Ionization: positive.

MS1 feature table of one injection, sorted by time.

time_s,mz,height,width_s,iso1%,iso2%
928,186.982,6.0e1,11,-,-
928,145.958,5.4e1,9,-,-
928,638.642,5.0e1,7,-,-
928,525.514,4.4e1,9,-,-
928,637.639,4.2e1,10,-,-
928,146.980,3.2e1,10,-,-
928,617.572,3.0e1,5,-,-
928,226.948,2.5e1,7,-,-
928,689.661,2.0e1,6,-,-
928,284.912,1.9e1,5,-,-
928,428.427,1.3e1,4,-,-
928,539.530,5.4e1,17,-,-
928,383.276,5.4e1,5,-,-
928,507.270,5.0e1,3,-,-
928,628.567,4.7e1,4,-,-
928,605.571,4.2e1,4,-,-
928,569.576,3.6e1,4,-,-
928,471.332,2.8e1,8,-,-
928,703.696,1.9e1,9,-,-
928,125.979,1.1e1,4,-,-
929,620.601,6.9e1,4,-,-
929,565.554,5.4e1,3,-,-
929,609.614,4.2e1,4,-,-
929,647.618,3.4e1,6,-,-
929,516.459,2.9e1,4,-,-
929,103.956,2.3e1,17,-,-
929,464.411,1.4e1,3,-,-
929,185.986,1.2e1,4,-,-
929,600.552,5.9e1,11,-,-
929,614.564,5.2e1,8,-,-
929,572.519,4.7e1,9,-,-
929,114.015,2.4e1,11,-,-
929,671.629,2.2e1,6,-,-
929,691.683,2.1e1,4,-,-
929,740.706,1.2e1,4,-,-
929,102.091,1.1e1,9,-,-
930,579.568,5.5e1,6,-,-
930,623.620,4.9e1,11,-,-
930,115.966,4.5e1,8,-,-
930,619.589,4.3e1,10,-,-
930,603.556,3.9e1,4,-,-
930,718.704,2.8e1,9,-,-
930,612.633,2.5e1,6,-,-
930,673.641,1.9e1,6,-,-
930,502.429,1.6e1,5,-,-
931,146.977,4.0e1,7,-,-
931,226.954,3.2e1,6,-,-
931,698.631,2.4e1,4,-,-
931,514.534,3.5e1,5,-,-
931,651.660,3.4e1,4,-,-
931,547.507,3.3e1,5,-,-
931,657.597,2.8e1,4,-,-
931,493.465,2.3e1,5,-,-
931,101.965,1.7e1,6,-,-
932,523.502,5.2e1,20,-,-
932,537.523,5.1e1,9,-,-
932,680.685,3.6e1,3,-,-
932,527.533,3.6e1,9,-,-
932,689.678,2.3e1,7,-,-
932,669.630,2.1e1,5,-,-
932,507.461,2.1e1,4,-,-
932,579.565,6.2e1,6,-,-
932,494.471,5.9e1,26,-,-
932,607.593,5.2e1,28,-,-
932,542.550,3.2e1,3,-,-
932,659.613,2.8e1,7,-,-
932,629.567,2.4e1,3,-,-
932,100.959,1.7e1,4,-,-
932,571.482,1.4e1,5,-,-
933,520.483,6.8e1,38,-,-
933,638.649,5.7e1,4,-,-
933,506.468,5.2e1,20,-,-
933,567.572,5.0e1,7,-,-
933,678.677,4.3e1,6,-,-
933,541.552,3.9e1,6,-,-
933,675.646,2.9e1,6,-,-
933,158.964,2.5e1,5,-,-
933,427.297,2.4e1,5,-,-
933,499.492,2.3e1,6,-,-
933,533.481,2.2e1,8,-,-
933,742.727,1.4e1,7,-,-
933,551.532,5.7e1,7,-,-
933,581.576,5.6e1,4,-,-
933,484.485,5.5e1,11,-,-
933,504.455,2.6e1,6,-,-
933,645.598,2.4e1,3,-,-
933,712.675,2.3e1,6,-,-
934,496.481,6.5e1,16,-,-
934,600.554,5.3e1,4,-,-
934,633.617,5.2e1,4,-,-
934,635.630,4.1e1,4,-,-
934,690.671,3.7e1,5,-,-
934,519.467,2.4e1,9,-,-
934,563.537,6.0e1,5,-,-
934,674.659,5.3e1,9,-,-
934,100.956,1.9e1,8,-,-
934,515.533,1.1e1,4,-,-
935,526.534,6.8e1,4,-,-
935,614.556,6.1e1,8,-,-
935,553.546,5.9e1,8,-,-
935,223.987,4.9e1,6,-,-
935,688.663,4.0e1,3,-,-
935,631.592,3.5e1,11,-,-
935,700.666,2.7e1,7,-,-
935,383.271,2.4e1,5,-,-
935,668.679,2.3e1,4,-,-
935,652.663,5.3e1,4,-,-
935,186.978,5.0e1,6,-,-
935,575.530,4.3e1,4,-,-
935,649.644,4.2e1,4,-,-
935,659.625,2.9e1,4,-,-
935,687.658,2.6e1,5,-,-
935,483.468,2.3e1,9,-,-
935,149.928,1.7e1,4,-,-
936,593.570,5.4e1,8,-,-
936,619.594,4.5e1,3,-,-
936,525.521,4.2e1,3,-,-
936,663.664,3.8e1,3,-,-
936,117.961,1.5e1,16,-,-
936,593.580,6.6e1,8,-,-
936,468.454,3.9e1,9,-,-
936,518.471,3.6e1,6,-,-
936,493.448,2.0e1,6,-,-
936,464.423,1.5e1,6,-,-
937,145.954,4.2e1,13,-,-
937,511.494,4.1e1,11,-,-
937,657.599,4.0e1,4,-,-
937,702.683,3.9e1,8,-,-
937,637.640,3.8e1,5,-,-
937,645.613,3.6e1,5,-,-
937,514.524,2.8e1,6,-,-
937,724.663,1.8e1,5,-,-
937,650.640,7.3e1,4,-,-
937,610.623,6.4e1,7,-,-
937,498.500,5.7e1,8,-,-
937,482.466,5.4e1,8,-,-
937,528.548,4.6e1,12,42,-
937,639.637,3.7e1,4,-,-
937,129.991,1.2e1,7,-,-
938,642.588,5.9e1,3,-,-
938,115.962,3.4e1,9,-,-
938,507.277,3.4e1,4,-,-
938,521.473,2.2e1,4,-,-
938,729.693,2.0e1,5,-,-
938,101.007,2.0e1,7,-,-
938,662.647,6.3e1,3,-,-
938,638.650,6.3e1,6,-,-
938,583.606,3.8e1,4,-,-
938,673.640,2.6e1,4,-,-
939,628.577,5.3e1,8,-,-
939,647.626,4.4e1,9,-,-
939,598.521,4.4e1,8,-,-
939,561.522,3.9e1,5,-,-
939,584.616,2.8e1,5,-,-
939,138.977,2.8e1,5,-,-
939,585.517,2.2e1,5,-,-
939,137.963,1.5e1,12,-,-
939,609.613,5.5e1,11,-,-
939,518.465,5.0e1,4,-,-
939,569.575,4.4e1,8,-,-
939,684.640,3.4e1,12,-,-
939,659.621,2.9e1,5,-,-
939,105.955,1.0e1,6,-,-
940,666.670,6.5e1,4,-,-
940,525.514,5.7e1,5,-,-
940,532.481,5.2e1,5,-,-
940,537.511,4.8e1,8,-,-
940,605.570,4.7e1,5,-,-
940,186.981,4.7e1,11,-,-
940,571.611,1.7e1,3,-,-
940,611.618,4.0e1,4,-,-
940,670.614,3.8e1,6,-,-
940,629.577,3.3e1,5,-,-
940,742.721,1.8e1,5,-,-
941,581.580,5.9e1,12,-,-
941,621.601,5.3e1,10,-,-
941,570.578,3.9e1,6,-,-
941,547.500,3.3e1,9,-,-
941,243.889,3.2e1,4,-,-
941,712.667,2.8e1,6,-,-
941,497.492,2.2e1,4,-,-
941,490.436,2.2e1,7,-,-
941,599.640,1.4e1,4,-,-
941,660.634,6.4e1,15,-,-
941,563.531,6.1e1,9,-,-
941,625.650,4.0e1,7,-,-
941,675.651,3.8e1,7,-,-
941,492.450,3.7e1,6,-,-
941,716.698,3.3e1,7,-,-
941,470.471,3.2e1,11,-,-
941,627.559,2.4e1,6,-,-
942,565.545,7.1e1,19,-,-
942,664.656,6.4e1,5,-,-
942,589.554,4.8e1,10,-,-
942,493.452,2.0e1,4,-,-
942,667.706,2.0e1,4,-,-
942,732.741,2.0e1,4,-,-
942,147.936,1.8e1,8,-,-
942,644.610,6.0e1,3,-,-
942,498.494,6.0e1,5,-,-
942,586.528,5.3e1,10,-,-
942,572.523,4.7e1,3,-,-
942,631.603,4.3e1,5,-,-
942,716.707,3.2e1,4,-,-
942,454.438,2.2e1,8,-,-
942,471.329,1.8e1,8,-,-
942,440.427,1.3e1,6,-,-
943,512.514,7.3e1,23,-,-
943,565.551,6.8e1,12,-,-
943,542.559,4.1e1,4,-,-
943,612.527,3.3e1,5,-,-
943,687.667,2.8e1,4,-,-
943,495.475,2.8e1,5,-,-
943,544.486,2.8e1,5,-,-
943,504.455,2.7e1,5,-,-
943,101.510,2.2e1,4,-,-
943,610.612,7.3e1,6,-,-
943,600.552,6.4e1,9,-,-
943,614.556,6.3e1,5,-,-
943,688.660,4.7e1,9,-,-
943,505.260,3.4e1,3,-,-
943,694.705,3.0e1,6,-,-
943,695.694,2.0e1,5,-,-
943,129.987,1.4e1,5,-,-
943,442.860,1.1e1,5,-,-
944,484.483,4.7e1,6,-,-
944,158.966,3.0e1,7,-,-
944,499.506,3.0e1,5,-,-
944,500.510,2.8e1,4,-,-
944,469.455,1.5e1,5,-,-
944,183.963,1.2e1,4,-,-
944,162.907,1.2e1,9,-,-
944,508.489,7.0e1,5,-,-
944,591.568,6.4e1,3,-,-
944,494.461,4.8e1,3,-,-
944,525.522,4.3e1,7,-,-
944,601.545,3.8e1,5,-,-
944,738.669,1.7e1,6,-,-
944,156.992,1.4e1,4,-,-
945,676.676,6.2e1,6,-,-
945,605.581,6.0e1,14,-,-
945,635.623,4.9e1,14,-,-
945,569.589,4.5e1,5,-,-
945,413.274,3.2e1,7,-,-
945,513.516,2.6e1,9,-,-
945,472.486,1.8e1,8,-,-
945,740.694,1.4e1,6,-,-
945,609.605,4.9e1,4,-,-
945,692.679,4.3e1,5,-,-
945,223.989,4.3e1,13,-,-
945,145.958,3.8e1,11,-,-
945,714.686,3.4e1,13,-,-
945,487.368,2.2e1,4,-,-
946,577.543,6.1e1,13,-,-
946,664.665,5.7e1,7,-,-
946,659.631,3.5e1,10,-,-
946,265.963,1.8e1,3,-,-
946,449.352,1.7e1,4,-,-
946,501.509,1.6e1,4,-,-
946,102.093,1.4e1,2,-,-
946,555.562,5.6e1,17,-,-
946,485.351,3.9e1,3,-,-
946,626.557,3.3e1,3,-,-
946,486.503,2.8e1,9,-,-
946,673.650,2.7e1,3,-,-
947,546.497,6.8e1,16,-,-
947,605.573,5.8e1,2,-,-
947,506.466,5.3e1,12,-,-
947,532.486,5.0e1,9,-,-
947,182.962,4.4e1,22,-,-
947,691.693,2.5e1,4,-,-
947,481.450,2.0e1,8,-,-
947,542.549,5.5e1,8,-,-
947,527.529,3.3e1,5,-,-
948,638.650,7.0e1,8,-,-
948,603.563,6.5e1,25,-,-
948,537.522,5.4e1,9,-,-
948,575.524,4.8e1,4,-,-
948,679.686,3.2e1,6,-,-
948,613.546,2.6e1,9,-,-
948,557.463,1.5e1,4,-,-
948,593.582,6.9e1,5,-,-
948,609.613,6.2e1,5,-,-
948,539.532,5.8e1,11,-,-
948,492.455,4.2e1,5,-,-
948,654.588,3.2e1,9,-,-
948,507.467,2.4e1,15,-,-
948,397.202,1.6e1,4,-,-
948,526.411,1.2e1,4,-,-
949,621.608,6.3e1,9,-,-
949,628.579,6.1e1,16,-,-
949,658.621,5.9e1,30,-,-
949,614.570,5.6e1,4,-,-
949,623.619,4.7e1,4,-,-
949,670.613,4.5e1,5,-,-
949,518.465,4.4e1,20,-,-
949,645.597,4.1e1,3,-,-
949,395.217,3.6e1,6,-,-
949,500.518,3.3e1,5,-,-
949,486.485,2.1e1,3,-,-
949,557.585,2.1e1,7,-,-
949,490.429,2.0e1,4,-,-
949,644.610,7.0e1,12,-,-
949,496.484,6.6e1,43,42,-
949,652.662,6.1e1,6,-,-
949,572.517,5.9e1,19,-,-
949,702.687,3.9e1,9,-,-
949,698.647,3.0e1,5,-,-
950,642.592,6.1e1,6,-,-
950,561.519,4.2e1,8,-,-
950,728.712,2.6e1,4,-,-
950,466.438,2.5e1,9,-,-
950,515.370,1.6e1,4,-,-
950,571.487,1.6e1,4,-,-
950,265.957,1.5e1,3,-,-
950,553.555,6.4e1,3,-,-
950,546.504,6.2e1,4,-,-
950,141.979,5.8e1,4,-,-
950,549.517,5.5e1,25,-,-
950,692.685,5.3e1,4,-,-
950,480.446,4.4e1,5,-,-
950,583.588,4.4e1,3,-,-
950,145.953,2.9e1,5,-,-
950,493.457,2.0e1,7,-,-
951,660.640,6.8e1,6,-,-
951,525.514,3.8e1,4,-,-
951,703.690,2.5e1,7,-,-
951,458.456,1.7e1,4,-,-
951,162.903,1.4e1,5,-,-
951,519.474,2.8e1,11,-,-
951,471.349,1.9e1,3,-,-
951,454.431,1.5e1,5,-,-
952,647.632,4.5e1,7,-,-
952,575.525,4.4e1,10,-,-
952,677.669,3.4e1,8,-,-
952,519.460,2.4e1,13,-,-
952,142.996,2.1e1,5,-,-
952,457.325,1.4e1,4,-,-
952,100.957,1.2e1,4,-,-
952,110.019,1.1e1,8,-,-
952,688.670,5.9e1,8,-,-
952,570.588,5.8e1,6,-,-
952,614.563,5.6e1,5,-,-
952,587.524,3.4e1,15,-,-
952,478.429,3.0e1,7,-,-
952,530.467,3.0e1,4,-,-
952,170.091,1.2e1,3,-,-
952,110.014,1.0e1,5,-,-
953,565.544,6.7e1,15,-,-
953,591.568,6.2e1,6,-,-
953,619.592,5.6e1,15,-,-
953,678.678,5.6e1,12,63,-
953,666.667,4.9e1,7,-,-
953,633.612,4.8e1,7,-,-
953,684.645,3.8e1,5,-,-
953,551.531,6.3e1,13,-,-
953,553.545,5.9e1,23,-,-
953,226.954,5.6e1,7,-,-
953,621.613,5.5e1,6,-,-
953,511.494,4.0e1,8,-,-
953,413.272,3.6e1,11,-,-
953,671.624,2.9e1,5,-,-
953,427.315,2.9e1,3,-,-
953,486.498,2.4e1,4,-,-
953,735.766,1.2e1,4,-,-
954,595.596,6.2e1,16,-,-
954,609.599,5.6e1,3,-,-
954,558.501,4.8e1,13,-,-
954,105.955,1.4e1,6,-,-
954,600.545,6.1e1,8,-,-
954,661.634,5.0e1,14,-,-
954,141.984,3.8e1,12,-,-
954,643.586,3.6e1,13,-,-
954,521.487,3.3e1,16,-,-
955,676.663,7.0e1,30,-,-
955,670.630,4.4e1,8,-,-
955,502.447,2.0e1,5,-,-
955,498.502,5.8e1,24,40,-
955,631.589,5.4e1,8,-,-
955,539.542,5.1e1,5,-,-
955,675.669,3.9e1,7,-,-
955,611.631,3.9e1,7,-,-
955,103.956,3.1e1,26,-,-
955,384.337,3.0e1,6,-,-
955,734.738,2.0e1,6,-,-
955,715.698,2.0e1,7,-,-
955,493.449,1.5e1,6,-,-
956,595.586,6.4e1,6,-,-
956,637.650,4.5e1,4,-,-
956,561.509,4.3e1,6,-,-
956,523.507,4.0e1,5,-,-
956,397.298,3.9e1,5,-,-
956,470.468,3.6e1,13,-,-
956,665.663,3.5e1,6,-,-
956,559.495,3.2e1,12,-,-
956,399.306,3.0e1,4,-,-
956,436.374,2.4e1,11,-,-
956,658.614,5.9e1,7,-,-
956,704.696,5.1e1,3,-,-
956,601.551,4.7e1,8,-,-
